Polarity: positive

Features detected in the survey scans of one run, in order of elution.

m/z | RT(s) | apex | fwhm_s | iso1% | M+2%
255.942 | 187 | 1.2e4 | 2 | - | -
239.969 | 187 | 7.1e3 | 5 | - | -
451.215 | 187 | 5.5e3 | 2 | - | -
257.975 | 187 | 4.9e3 | 57 | - | -
489.733 | 187 | 8.7e3 | 2 | 59 | -
680.359 | 187 | 5.6e3 | 2 | - | -
422.554 | 187 | 5.4e3 | 3 | 58 | -
940.501 | 187 | 4.9e3 | 2 | - | -
655.886 | 188 | 4.6e3 | 2 | 78 | -
239.966 | 188 | 7.5e3 | 2 | - | -
237.002 | 188 | 5.6e3 | 3 | - | -
273.166 | 189 | 1.5e4 | 4 | - | -
713.683 | 189 | 1.2e4 | 2 | 106 | -
562.507 | 189 | 5.5e3 | 3 | - | -
559.341 | 189 | 5.1e3 | 2 | - | -
239.088 | 189 | 3.0e4 | 3 | 9 | -
229.142 | 189 | 1.5e4 | 5 | - | -
217.107 | 189 | 8.4e3 | 4 | - | -
562.105 | 189 | 4.5e3 | 2 | - | -
562.308 | 190 | 7.2e3 | 2 | - | -
541.244 | 190 | 6.0e3 | 2 | - | -
840.444 | 190 | 5.7e3 | 2 | - | -
383.166 | 190 | 5.6e3 | 2 | - | -
572.834 | 190 | 5.4e3 | 2 | 73 | -
520.771 | 190 | 5.1e3 | 2 | 72 | -
622.323 | 190 | 4.8e3 | 3 | - | -
439.701 | 190 | 4.6e3 | 2 | - | -
185.114 | 190 | 4.5e3 | 8 | - | -
147.038 | 190 | 4.4e3 | 3 | - | -
358.715 | 190 | 8.5e3 | 2 | 41 | -
521.019 | 190 | 6.4e3 | 2 | - | -
394.196 | 190 | 4.5e3 | 2 | - | -
204.105 | 190 | 9.2e3 | 2 | - | -
610.715 | 190 | 6.2e3 | 1 | - | -
610.916 | 190 | 4.4e3 | 2 | - | -
610.515 | 190 | 7.0e3 | 2 | - | -
762.890 | 190 | 5.2e3 | 2 | - | -
610.315 | 190 | 4.4e3 | 2 | - | -
160.042 | 191 | 2.3e4 | 2 | - | -
241.105 | 191 | 1.8e4 | 2 | - | -
350.118 | 191 | 1.7e4 | 2 | 22 | -
255.942 | 192 | 1.2e4 | 3 | - | -
549.500 | 192 | 4.4e3 | 3 | - | -
188.070 | 192 | 4.3e3 | 5 | - | -
430.242 | 193 | 2.6e4 | 2 | 24 | -
686.622 | 193 | 6.4e3 | 3 | - | -
682.850 | 193 | 6.2e3 | 3 | 45 | -
126.990 | 193 | 4.9e3 | 14 | - | -
553.477 | 193 | 5.2e3 | 2 | - | -
272.933 | 194 | 8.6e3 | 28 | - | -
553.875 | 194 | 8.0e3 | 2 | - | -
553.675 | 194 | 7.8e3 | 2 | - | -
633.540 | 194 | 7.4e3 | 3 | - | -
554.076 | 194 | 5.7e3 | 2 | - | -
791.422 | 194 | 9.5e3 | 2 | - | -
576.321 | 194 | 6.1e3 | 2 | - | -
236.999 | 194 | 5.9e3 | 12 | - | -
791.167 | 194 | 5.4e3 | 2 | 152 | -
691.846 | 194 | 5.1e3 | 3 | 86 | -
691.585 | 194 | 4.4e3 | 2 | 116 | -
431.710 | 194 | 2.0e4 | 2 | 44 | -
633.140 | 194 | 5.6e3 | 3 | - | -
791.918 | 194 | 4.5e3 | 2 | - | -
255.942 | 195 | 1.2e4 | 2 | - | -
432.205 | 195 | 9.3e3 | 3 | 31 | -
626.831 | 195 | 4.3e3 | 2 | 57 | -
645.599 | 195 | 7.9e3 | 3 | 49 | -
645.337 | 195 | 6.0e3 | 3 | - | -
257.979 | 195 | 4.9e3 | 3 | - | -
232.169 | 195 | 9.7e3 | 3 | - | -
174.127 | 195 | 7.4e3 | 2 | - | -
259.203 | 196 | 2.3e4 | 2 | - | -
427.884 | 196 | 2.1e4 | 2 | 63 | -
641.322 | 196 | 1.8e4 | 2 | 60 | -
563.808 | 196 | 5.8e3 | 1 | 32 | -
440.531 | 196 | 4.7e3 | 2 | 59 | -
633.335 | 196 | 2.0e4 | 3 | 58 | -
634.334 | 196 | 5.1e3 | 3 | - | -
652.309 | 196 | 4.6e3 | 2 | 82 | -
203.063 | 196 | 1.0e4 | 4 | - | -
718.028 | 196 | 4.4e3 | 3 | - | -
738.031 | 196 | 1.2e4 | 4 | 88 | -
676.348 | 196 | 7.1e3 | 2 | 117 | -
677.099 | 196 | 4.4e3 | 2 | - | -
553.530 | 197 | 2.6e4 | 3 | 81 | -
737.702 | 197 | 1.3e4 | 3 | 108 | -
554.282 | 197 | 9.9e3 | 3 | - | -
272.933 | 197 | 8.0e3 | 1 | - | -
256.168 | 197 | 7.4e3 | 2 | - | -
553.780 | 197 | 3.2e4 | 3 | - | -
149.043 | 197 | 4.7e3 | 2 | - | -
563.273 | 197 | 4.6e3 | 3 | - | -
800.728 | 198 | 5.6e3 | 2 | 104 | -
960.865 | 198 | 4.9e3 | 2 | - | -
299.110 | 198 | 3.4e4 | 2 | - | -
800.891 | 198 | 6.3e3 | 3 | - | -
732.383 | 198 | 5.2e3 | 3 | - | -
315.076 | 198 | 4.5e3 | 2 | - | -
801.224 | 198 | 4.4e3 | 2 | - | -
406.651 | 198 | 1.7e4 | 2 | 36 | -
425.626 | 198 | 4.9e3 | 1 | 37 | -
666.854 | 199 | 5.9e3 | 2 | 81 | -
736.387 | 199 | 5.7e3 | 3 | 65 | -
976.437 | 199 | 4.6e3 | 2 | 37 | -
575.995 | 199 | 4.4e3 | 2 | - | -
285.131 | 199 | 1.4e4 | 2 | - | -
185.115 | 200 | 2.3e4 | 2 | - | -
845.964 | 200 | 1.5e4 | 4 | - | -
255.942 | 200 | 1.2e4 | 4 | - | -
939.847 | 200 | 8.1e3 | 5 | - | -
756.032 | 200 | 7.8e3 | 2 | 54 | -
755.851 | 200 | 7.2e3 | 1 | 91 | -
939.738 | 200 | 7.1e3 | 4 | - | -
906.830 | 200 | 6.0e3 | 2 | - | -
907.430 | 200 | 5.8e3 | 2 | - | -
591.641 | 200 | 5.4e3 | 2 | 86 | -
247.083 | 200 | 5.1e3 | 3 | - | -
907.626 | 200 | 4.4e3 | 2 | - | -
705.142 | 200 | 1.9e4 | 3 | - | -
769.426 | 200 | 1.4e4 | 4 | - | -
705.393 | 200 | 1.4e4 | 3 | - | -
650.976 | 200 | 9.4e3 | 3 | - | -
907.026 | 200 | 7.6e3 | 2 | - | -
705.561 | 200 | 6.2e3 | 3 | - | -
940.185 | 200 | 5.9e3 | 4 | - | -
712.012 | 200 | 5.4e3 | 3 | - | -
905.912 | 200 | 4.6e3 | 4 | - | -
939.624 | 200 | 4.4e3 | 4 | 185 | -
769.154 | 200 | 2.3e4 | 3 | - | -
705.310 | 200 | 1.6e4 | 3 | - | -
272.933 | 200 | 8.4e3 | 3 | - | -
766.704 | 200 | 7.2e3 | 2 | - | -
907.218 | 200 | 5.7e3 | 2 | - | -
762.366 | 200 | 5.2e3 | 2 | - | -
659.817 | 200 | 4.6e3 | 3 | - | -
240.150 | 201 | 2.0e4 | 3 | 19 | -
705.224 | 201 | 1.7e4 | 3 | - | -
651.132 | 201 | 7.0e3 | 2 | - | -
746.516 | 201 | 9.6e3 | 2 | - | -
895.622 | 201 | 8.2e3 | 3 | - | -
895.420 | 201 | 6.8e3 | 2 | 33 | -
896.020 | 201 | 6.0e3 | 2 | - | -
536.281 | 201 | 1.6e4 | 2 | 64 | -
746.357 | 201 | 7.1e3 | 2 | 100 | -
725.180 | 201 | 1.0e4 | 2 | 70 | -
870.412 | 201 | 9.3e3 | 2 | - | -
690.618 | 201 | 5.5e3 | 2 | 93 | -
746.860 | 201 | 5.0e3 | 2 | - | -
703.261 | 201 | 4.8e3 | 2 | 117 | -
870.015 | 202 | 1.3e4 | 2 | - | -
870.210 | 202 | 1.1e4 | 2 | - | -
869.810 | 202 | 9.9e3 | 2 | - | -
725.009 | 202 | 8.2e3 | 2 | 106 | -
869.606 | 202 | 5.7e3 | 1 | 87 | -
527.704 | 202 | 4.9e3 | 2 | - | -
594.549 | 202 | 2.4e4 | 2 | 37 | -
594.294 | 202 | 1.9e4 | 3 | 82 | -
792.059 | 202 | 7.1e3 | 3 | 140 | -
594.300 | 202 | 1.8e4 | 3 | 85 | -
656.153 | 203 | 1.3e4 | 2 | - | -
830.359 | 203 | 9.0e3 | 3 | - | -
726.913 | 203 | 8.8e3 | 2 | 54 | -
819.440 | 203 | 8.7e3 | 3 | 142 | -
727.166 | 203 | 7.5e3 | 3 | - | -
655.758 | 203 | 6.8e3 | 2 | - | -
726.667 | 203 | 4.8e3 | 2 | - | -
656.555 | 203 | 4.5e3 | 2 | - | -
819.686 | 204 | 1.3e4 | 2 | 55 | -
655.954 | 204 | 1.3e4 | 2 | - | -
255.942 | 204 | 1.1e4 | 2 | - | -
656.355 | 204 | 8.9e3 | 2 | - | -
663.550 | 204 | 4.9e3 | 2 | - | -
922.730 | 204 | 5.1e3 | 3 | - | -
991.317 | 204 | 2.1e4 | 3 | - | -
881.337 | 204 | 1.1e4 | 3 | - | -
427.675 | 204 | 7.1e3 | 2 | 39 | -
991.557 | 205 | 1.2e4 | 3 | 21 | -
744.671 | 205 | 5.1e3 | 2 | - | -
202.013 | 205 | 5.2e3 | 66 | - | -
614.574 | 205 | 4.5e3 | 2 | - | -
388.191 | 205 | 9.0e3 | 2 | 45 | -
203.063 | 206 | 1.4e4 | 3 | - | -
842.807 | 206 | 6.9e3 | 3 | - | -
255.945 | 206 | 1.2e4 | 4 | - | -
842.397 | 206 | 8.7e3 | 2 | - | -
842.597 | 206 | 1.1e4 | 2 | - | -
126.995 | 206 | 4.4e3 | 2 | - | -
846.008 | 207 | 1.2e4 | 2 | - | -
846.213 | 207 | 1.0e4 | 3 | - | -
638.016 | 207 | 9.2e3 | 2 | 120 | -
846.414 | 207 | 6.5e3 | 3 | - | -
765.365 | 207 | 4.6e3 | 2 | - | -
845.810 | 207 | 8.7e3 | 2 | 26 | -
615.902 | 207 | 4.8e3 | 3 | - | -
845.605 | 207 | 4.8e3 | 2 | - | -
753.403 | 207 | 4.6e3 | 2 | 52 | -
255.942 | 208 | 1.2e4 | 3 | - | -
760.405 | 208 | 5.8e3 | 2 | 140 | -
761.160 | 208 | 5.4e3 | 2 | - | -
834.608 | 208 | 1.2e4 | 3 | - | -
835.000 | 208 | 8.4e3 | 3 | - | -
834.409 | 209 | 1.2e4 | 2 | - | -
304.249 | 209 | 1.0e4 | 2 | - | -
229.142 | 209 | 5.6e3 | 4 | - | -
842.192 | 209 | 4.3e3 | 2 | - | -
809.401 | 209 | 7.4e3 | 2 | - | -
720.790 | 209 | 4.8e3 | 2 | 69 | -
835.214 | 209 | 4.8e3 | 3 | - | -
808.999 | 209 | 1.5e4 | 2 | - | -
809.194 | 209 | 1.2e4 | 2 | - | -
808.797 | 209 | 1.2e4 | 3 | 17 | -
808.593 | 209 | 5.5e3 | 3 | - | -
359.106 | 209 | 4.6e3 | 2 | - | -
218.148 | 209 | 4.5e3 | 2 | - | -
813.419 | 209 | 4.5e3 | 2 | 113 | -
236.999 | 210 | 6.0e3 | 5 | - | -
610.571 | 210 | 5.2e3 | 2 | 41 | -
610.827 | 210 | 4.7e3 | 2 | - | -
331.207 | 210 | 1.1e4 | 4 | 17 | -
177.949 | 211 | 6.0e3 | 4 | - | -
98.985 | 211 | 5.6e3 | 2 | - | -
316.053 | 211 | 2.3e4 | 2 | - | -
198.939 | 211 | 1.9e4 | 1 | - | -
188.918 | 211 | 1.3e4 | 1 | - | -
101.950 | 211 | 9.4e3 | 35 | - | -
100.110 | 211 | 5.7e3 | 2 | - | -
255.945 | 211 | 1.4e4 | 10 | - | -
882.887 | 212 | 2.6e4 | 2 | 80 | -
901.857 | 212 | 7.1e3 | 2 | 89 | -
177.953 | 212 | 6.0e3 | 22 | - | -
601.575 | 213 | 1.5e4 | 2 | 104 | -
620.253 | 213 | 1.1e4 | 2 | 59 | -
193.129 | 213 | 6.5e3 | 2 | - | -
894.378 | 213 | 4.7e3 | 2 | - | -
712.047 | 213 | 2.1e4 | 2 | 116 | -
686.365 | 213 | 1.0e4 | 2 | - | -
678.774 | 214 | 3.8e4 | 2 | - | -
678.572 | 214 | 3.5e4 | 2 | 6 | -
847.962 | 214 | 3.1e4 | 2 | 66 | -
848.212 | 214 | 3.0e4 | 2 | - | -
678.973 | 214 | 2.1e4 | 2 | - | -
678.369 | 214 | 1.9e4 | 2 | 36 | -
847.712 | 214 | 1.6e4 | 2 | 57 | -
140.142 | 214 | 1.4e4 | 2 | - | -
679.175 | 214 | 1.2e4 | 2 | - | -
976.730 | 214 | 1.2e4 | 2 | - | -
686.158 | 214 | 1.0e4 | 2 | - | -
857.440 | 214 | 7.4e3 | 2 | 68 | -
689.875 | 214 | 6.9e3 | 2 | - | -
857.694 | 214 | 6.3e3 | 2 | - | -
686.558 | 214 | 6.2e3 | 2 | - | -
685.959 | 214 | 5.6e3 | 2 | - | -
690.122 | 214 | 5.3e3 | 2 | - | -
648.764 | 214 | 1.2e4 | 2 | - | -
976.227 | 214 | 5.9e3 | 2 | 97 | -
608.305 | 214 | 1.8e4 | 2 | 88 | -
976.472 | 214 | 9.5e3 | 2 | 91 | -
779.726 | 214 | 7.4e3 | 3 | 88 | -
779.397 | 214 | 7.4e3 | 2 | 105 | -
649.274 | 214 | 5.7e3 | 2 | - | -
236.164 | 216 | 5.5e3 | 3 | - | -
760.406 | 216 | 4.6e3 | 2 | 57 | -
857.227 | 216 | 4.5e3 | 2 | - | -
476.906 | 216 | 3.2e4 | 2 | 73 | -
706.871 | 216 | 2.6e4 | 2 | 74 | -
714.854 | 216 | 2.4e4 | 2 | 78 | -
613.340 | 216 | 1.7e4 | 2 | 65 | -
696.880 | 216 | 1.6e4 | 2 | - | -
707.869 | 216 | 7.8e3 | 2 | - | -
760.912 | 216 | 7.2e3 | 3 | - | -
725.843 | 216 | 7.2e3 | 2 | 83 | -
733.825 | 216 | 6.9e3 | 2 | 59 | -
489.889 | 216 | 5.8e3 | 2 | - | -
471.580 | 216 | 5.2e3 | 2 | 88 | -
199.187 | 216 | 4.8e3 | 155 | - | -
717.858 | 216 | 4.5e3 | 2 | - | -
607.551 | 216 | 1.1e4 | 2 | - | -
607.801 | 217 | 8.3e3 | 2 | - | -
607.299 | 217 | 6.5e3 | 3 | - | -
809.727 | 217 | 6.3e3 | 2 | - | -
810.068 | 217 | 4.4e3 | 3 | - | -
845.818 | 217 | 4.4e3 | 2 | - | -
149.060 | 217 | 1.5e4 | 2 | 11 | -
295.047 | 217 | 4.9e3 | 3 | - | -
845.625 | 217 | 4.8e3 | 1 | - | -
646.325 | 218 | 3.5e4 | 2 | 31 | -
861.425 | 218 | 1.5e4 | 2 | 139 | -
656.058 | 218 | 8.4e3 | 3 | - | -
525.048 | 218 | 7.7e3 | 2 | - | -
655.810 | 218 | 6.5e3 | 2 | 115 | -
524.851 | 218 | 5.2e3 | 2 | - | -
272.933 | 218 | 8.6e3 | 17 | - | -
745.878 | 218 | 6.7e3 | 2 | 67 | -
312.152 | 218 | 5.5e3 | 2 | - | -
410.628 | 218 | 4.7e3 | 2 | 55 | -
736.653 | 218 | 3.7e4 | 2 | - | -
736.143 | 218 | 2.3e4 | 2 | - | -
596.917 | 218 | 7.9e3 | 2 | - | -
746.134 | 218 | 7.6e3 | 2 | - | -
786.750 | 218 | 5.8e3 | 2 | - | -
981.189 | 218 | 5.2e3 | 2 | 169 | -
745.633 | 218 | 4.4e3 | 2 | 51 | -
788.684 | 219 | 1.2e4 | 1 | 57 | -
788.937 | 219 | 2.3e4 | 3 | 61 | -
789.178 | 219 | 2.2e4 | 2 | - | -
788.926 | 219 | 2.3e4 | 2 | 63 | -
768.416 | 219 | 1.6e4 | 3 | - | -
768.586 | 219 | 1.4e4 | 3 | - | -
921.906 | 219 | 1.2e4 | 3 | - | -
922.103 | 219 | 1.2e4 | 2 | - | -
768.758 | 219 | 1.0e4 | 2 | - | -
922.303 | 219 | 8.4e3 | 2 | - | -
331.205 | 219 | 5.7e3 | 2 | - | -
768.083 | 219 | 5.0e3 | 3 | - | -
922.508 | 219 | 4.5e3 | 3 | - | -
921.506 | 219 | 4.4e3 | 2 | - | -
921.698 | 219 | 8.8e3 | 2 | 28 | -
255.942 | 220 | 1.2e4 | 8 | - | -
732.238 | 220 | 4.7e3 | 2 | - | -
737.065 | 221 | 3.3e4 | 3 | 44 | -
743.557 | 221 | 1.9e4 | 3 | 104 | -
744.057 | 221 | 1.6e4 | 2 | - | -
637.482 | 221 | 8.3e3 | 2 | - | -
764.405 | 221 | 7.9e3 | 3 | - | -
917.085 | 221 | 7.8e3 | 3 | - | -
740.900 | 221 | 7.7e3 | 2 | 76 | -
917.290 | 221 | 6.6e3 | 2 | - | -
888.875 | 221 | 6.3e3 | 2 | - | -
764.238 | 221 | 6.3e3 | 2 | 101 | -
891.864 | 221 | 5.9e3 | 3 | - | -
917.487 | 221 | 4.8e3 | 3 | - | -
764.744 | 221 | 4.7e3 | 2 | - | -
884.280 | 221 | 3.5e4 | 3 | 89 | -
743.723 | 221 | 2.5e4 | 2 | - | -
892.465 | 221 | 1.8e4 | 3 | - | -
892.267 | 221 | 1.8e4 | 2 | - | -
892.665 | 221 | 1.1e4 | 2 | - | -
637.768 | 221 | 8.2e3 | 2 | - | -
743.389 | 221 | 8.2e3 | 3 | 70 | -
637.623 | 221 | 8.0e3 | 2 | - | -
889.068 | 221 | 7.9e3 | 3 | - | -
889.276 | 221 | 7.6e3 | 3 | - | -
747.412 | 221 | 7.6e3 | 2 | - | -
747.218 | 221 | 7.0e3 | 2 | - | -
637.915 | 221 | 6.5e3 | 2 | - | -
892.868 | 221 | 6.0e3 | 2 | - | -
632.204 | 221 | 6.0e3 | 3 | - | -
750.053 | 221 | 5.8e3 | 3 | - | -
126.991 | 221 | 5.1e3 | 24 | - | -
889.471 | 221 | 5.0e3 | 2 | - | -
893.488 | 221 | 4.7e3 | 3 | - | -
899.857 | 221 | 4.6e3 | 3 | - | -
892.069 | 221 | 1.4e4 | 3 | - | -
547.780 | 221 | 1.3e4 | 2 | 56 | -
747.401 | 221 | 7.6e3 | 3 | - | -
632.058 | 221 | 4.6e3 | 3 | - | -
378.174 | 221 | 4.5e3 | 1 | 58 | -
632.495 | 221 | 4.3e3 | 3 | - | -
770.420 | 222 | 4.4e3 | 4 | - | -
815.435 | 223 | 7.1e3 | 2 | - | -
822.224 | 223 | 6.1e3 | 2 | - | -
857.792 | 223 | 5.5e3 | 2 | - | -
818.834 | 223 | 4.7e3 | 3 | 44 | -
814.837 | 224 | 2.3e4 | 2 | - | -
814.637 | 224 | 2.2e4 | 2 | 15 | -
815.037 | 224 | 1.9e4 | 2 | - | -
814.433 | 224 | 8.1e3 | 2 | - | -
822.424 | 224 | 6.3e3 | 2 | - | -
685.524 | 224 | 4.6e3 | 3 | - | -
699.221 | 224 | 1.0e4 | 2 | 36 | -
540.193 | 224 | 5.3e3 | 2 | 30 | -
160.041 | 224 | 4.7e3 | 2 | - | -
337.224 | 225 | 6.1e3 | 2 | - | -
366.131 | 225 | 4.4e3 | 2 | - | -
126.995 | 225 | 5.1e3 | 1 | - | -
290.941 | 225 | 4.5e3 | 3 | - | -
837.450 | 225 | 3.8e4 | 2 | 8 | -
837.249 | 225 | 2.9e4 | 2 | - | -
837.652 | 225 | 2.9e4 | 2 | - | -
837.055 | 225 | 1.2e4 | 3 | 75 | -
698.047 | 225 | 4.9e3 | 2 | - | -
740.026 | 225 | 4.7e3 | 2 | - | -
844.833 | 225 | 4.6e3 | 2 | - | -
740.698 | 225 | 4.6e3 | 2 | - | -
837.854 | 226 | 1.7e4 | 2 | - | -
837.047 | 226 | 1.2e4 | 3 | 75 | -
845.036 | 226 | 6.0e3 | 2 | - | -
907.892 | 226 | 4.8e3 | 2 | - | -
756.748 | 226 | 4.7e3 | 3 | - | -
704.209 | 226 | 4.4e3 | 1 | 97 | -
704.364 | 226 | 4.3e3 | 3 | - | -
853.458 | 226 | 1.8e4 | 3 | - | -
853.658 | 226 | 1.3e4 | 2 | - | -
773.165 | 226 | 1.3e4 | 3 | 58 | -
893.240 | 226 | 1.1e4 | 3 | - | -
892.990 | 226 | 1.1e4 | 3 | 70 | -
946.501 | 226 | 1.0e4 | 2 | - | -
765.740 | 226 | 9.8e3 | 3 | - | -
918.685 | 226 | 9.0e3 | 2 | - | -
853.860 | 226 | 8.6e3 | 2 | - | -
